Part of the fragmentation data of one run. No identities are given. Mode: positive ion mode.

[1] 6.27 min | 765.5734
picco 624.5067: 100
picco 623.5048: 11

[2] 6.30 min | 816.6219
picco 758.5692: 100
picco 816.6223: 21
picco 184.0733: 12

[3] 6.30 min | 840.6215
picco 699.5338: 100
picco 782.5699: 29
picco 655.5662: 18

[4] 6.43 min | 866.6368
picco 808.5857: 100
picco 681.5798: 40
picco 184.0721: 10
picco 725.5452: 6

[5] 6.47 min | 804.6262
picco 746.5687: 100
picco 605.5501: 43
picco 184.0728: 14
picco 621.4836: 7

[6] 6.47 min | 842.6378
picco 784.5846: 100
picco 842.6301: 26
picco 184.0733: 11
picco 657.5711: 8

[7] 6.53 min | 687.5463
picco 687.5440: 100
picco 499.4315: 16
picco 611.4734: 14
picco 524.4645: 8
picco 414.3101: 6
picco 149.0231: 5
picco 391.2792: 5
picco 392.2789: 4
picco 59.0631: 4
picco 239.2276: 4
picco 341.4026: 4
picco 340.3812: 4
picco 340.3973: 4
picco 309.2466: 2

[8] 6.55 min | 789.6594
picco 731.6021: 100
picco 604.5363: 51
picco 184.0728: 21
picco 605.5482: 9
picco 603.5311: 6

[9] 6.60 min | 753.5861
picco 753.5823: 100
picco 694.5132: 21
picco 570.5187: 13
picco 478.3262: 5
picco 580.5375: 2
picco 625.4227: 1
picco 551.5028: 1
picco 612.5411: 1

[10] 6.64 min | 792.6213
picco 734.5698: 100
picco 607.5577: 41
picco 184.0733: 36
picco 651.5339: 31
picco 606.5519: 9
picco 605.5515: 5

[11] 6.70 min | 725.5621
picco 362.2784: 100
picco 361.2754: 62
picco 584.5121: 61
picco 364.2609: 57
picco 365.2648: 44
picco 707.5214: 9
picco 485.2904: 8
picco 484.2860: 6
picco 266.2828: 5
picco 203.1819: 4

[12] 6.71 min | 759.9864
picco 184.0731: 100
picco 758.1558: 18
picco 124.9997: 7
picco 496.3387: 6

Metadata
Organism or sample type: Mus musculus
Strain: C57BL/6
Time: 24 weeks of age
Material: dorsal root ganglia
Treatment: high-fat diet plus streptozotocin
Project: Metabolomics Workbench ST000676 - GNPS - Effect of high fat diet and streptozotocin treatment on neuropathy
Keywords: Metabolomics Workbench, ST000676, MS analysis
MassIVE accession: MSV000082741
